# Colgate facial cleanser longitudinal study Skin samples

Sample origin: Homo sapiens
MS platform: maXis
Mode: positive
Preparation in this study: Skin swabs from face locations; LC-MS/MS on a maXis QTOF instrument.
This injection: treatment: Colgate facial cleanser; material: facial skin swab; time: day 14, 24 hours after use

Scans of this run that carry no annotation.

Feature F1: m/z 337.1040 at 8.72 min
95.088 3
100.074 6
111.117 2
165.158 3
171.034 4
183.137 2
193.075 2
195.143 3
195.211 2
207.178 3
225.079 2
227.179 2
277.142 2
297.305 3
301.176 3
303.300 3
304.314 3
319.186 2
321.317 7
335.158 2
335.195 8
337.105 100

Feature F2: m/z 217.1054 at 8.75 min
159.157 16
170.114 13
217.102 100

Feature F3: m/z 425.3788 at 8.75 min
91.057 40
119.082 47
125.028 43
133.108 52
137.138 62
147.064 41
149.134 42
164.153 45
177.160 64
189.155 36
190.164 37
191.173 38
195.178 55
198.181 94
203.176 100
216.194 43
226.220 39
229.196 59
232.224 39
244.226 44
287.294 42
407.365 69

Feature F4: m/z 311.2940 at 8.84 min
80.052 19
93.071 12
97.103 52
99.041 22
107.083 12
109.099 15
113.129 15
133.099 16
143.104 18
179.100 14
181.154 21
182.118 17
191.185 18
247.237 18
248.248 22
263.121 18
265.256 71
266.266 13
270.285 22
271.284 18
309.165 20
311.297 100

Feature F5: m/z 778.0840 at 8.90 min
87.044 6
145.085 7
219.164 9
233.182 8
257.141 7
262.172 6
268.986 9
285.027 7
307.257 9
307.953 7
391.219 8
409.961 6
459.306 8
541.968 14
562.996 8
581.980 13
592.050 7
693.988 100
736.044 20
775.560 11
775.762 7
778.087 54

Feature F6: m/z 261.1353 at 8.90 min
131.080 64
220.924 17
222.176 44
243.181 100

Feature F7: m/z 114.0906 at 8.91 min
114.035 20
114.057 13
114.091 100
114.173 3

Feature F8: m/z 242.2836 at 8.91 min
125.100 8
133.119 8
147.087 18
163.119 17
171.112 17
197.100 10
202.092 22
213.117 18
223.161 20
242.280 100

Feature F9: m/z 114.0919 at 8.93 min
113.073 10
114.028 7
114.047 11
114.091 100

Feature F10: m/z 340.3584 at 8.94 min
149.128 5
153.130 4
163.079 7
172.010 2
209.193 3
255.255 5
275.277 4
284.811 3
305.180 5
321.317 4
338.349 4
340.360 100

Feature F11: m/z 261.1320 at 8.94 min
237.131 8
261.129 100

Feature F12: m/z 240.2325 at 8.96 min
151.069 13
185.135 5
197.144 13
240.235 100

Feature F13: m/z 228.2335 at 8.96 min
105.073 23
122.069 21
125.098 16
182.962 15
194.157 17
201.969 13
209.120 13
209.155 16
228.235 100

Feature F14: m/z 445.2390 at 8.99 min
149.017 22
164.154 14
213.112 11
231.826 5
242.900 3
252.124 19
271.077 11
320.219 13
327.241 5
341.195 11
342.191 16
373.296 5
379.398 11
391.258 10
411.201 8
422.289 18
443.278 6
443.340 23
445.243 100

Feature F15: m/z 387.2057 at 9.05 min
109.104 22
304.368 32
309.203 13
338.349 8
339.347 11
340.342 17
341.210 20
368.273 22
369.193 16
370.065 9
385.263 21
385.296 21
387.204 100

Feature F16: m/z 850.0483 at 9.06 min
675.980 11
808.000 100
809.009 13
850.043 37

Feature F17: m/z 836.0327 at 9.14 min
115.075 28
117.088 30
160.139 19
173.117 26
175.132 48
203.135 25
233.178 34
244.171 18
251.178 19
254.046 18
262.197 20
275.177 23
291.215 32
319.929 30
349.260 19
525.410 19
540.408 20
622.425 29
650.422 18
808.006 100
819.584 19
836.031 99

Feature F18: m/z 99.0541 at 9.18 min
99.053 100

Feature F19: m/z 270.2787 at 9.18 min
145.104 81
151.115 100
161.137 71
167.104 81
211.171 61
228.234 85
251.177 88

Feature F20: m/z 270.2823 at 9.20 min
151.108 48
169.106 45
211.087 45
228.231 100
233.122 38
251.129 35

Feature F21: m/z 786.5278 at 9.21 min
123.091 7
124.088 100
125.083 9
176.136 6
233.128 5
233.176 10
327.081 5
383.142 11
384.147 5
439.207 17
440.209 11
495.274 22
496.278 10
551.336 16
552.331 7
607.396 21
608.390 12
663.406 6
663.455 57
664.457 16
665.461 7
763.026 5

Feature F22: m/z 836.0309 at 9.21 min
103.072 20
115.074 58
117.091 32
157.124 38
158.131 20
172.166 20
177.074 22
191.164 22
193.130 22
233.174 34
247.897 20
249.109 23
273.204 23
286.247 20
303.224 24
411.968 25
542.001 29
584.961 22
676.008 34
808.004 62
833.620 22
836.029 100

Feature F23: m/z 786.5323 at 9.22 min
111.112 6
123.093 23
124.086 100
125.094 22
173.153 6
175.134 12
197.117 7
327.071 11
371.253 5
383.145 6
439.213 18
495.265 32
496.269 7
551.335 23
552.334 11
607.395 33
608.395 10
663.455 90
664.444 20
665.461 7
665.505 6
784.658 6

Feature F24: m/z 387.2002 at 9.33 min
91.054 19
153.049 13
209.148 15
230.159 13
327.242 12
327.293 10
341.191 11
367.341 9
385.294 35
387.202 100

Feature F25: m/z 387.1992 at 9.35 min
109.099 18
142.062 15
187.148 15
227.802 7
252.182 28
285.048 17
299.075 24
307.153 9
321.145 8
327.254 13
329.016 29
329.124 26
338.343 10
341.197 28
346.273 19
349.198 23
351.205 4
371.135 15
385.258 64
387.202 100

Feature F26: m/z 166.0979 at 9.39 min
165.073 46
165.096 29
165.106 32
166.044 15
166.096 100

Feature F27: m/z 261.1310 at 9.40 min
140.146 4
144.063 4
144.982 4
200.100 15
200.211 15
201.203 13
220.869 12
259.113 15
261.129 100

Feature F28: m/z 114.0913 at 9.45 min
111.180 2
114.091 100

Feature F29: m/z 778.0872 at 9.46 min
139.108 6
189.160 5
225.934 5
233.172 5
246.932 7
282.933 6
297.931 11
316.920 5
390.284 5
429.954 14
449.957 11
473.348 5
541.956 6
561.965 6
561.993 8
579.970 5
693.995 100
694.979 7
695.020 7
736.038 38
737.045 8
778.093 49

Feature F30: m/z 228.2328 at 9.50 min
101.062 11
125.094 11
149.130 12
150.878 3
169.086 14
175.145 11
211.131 7
228.235 100
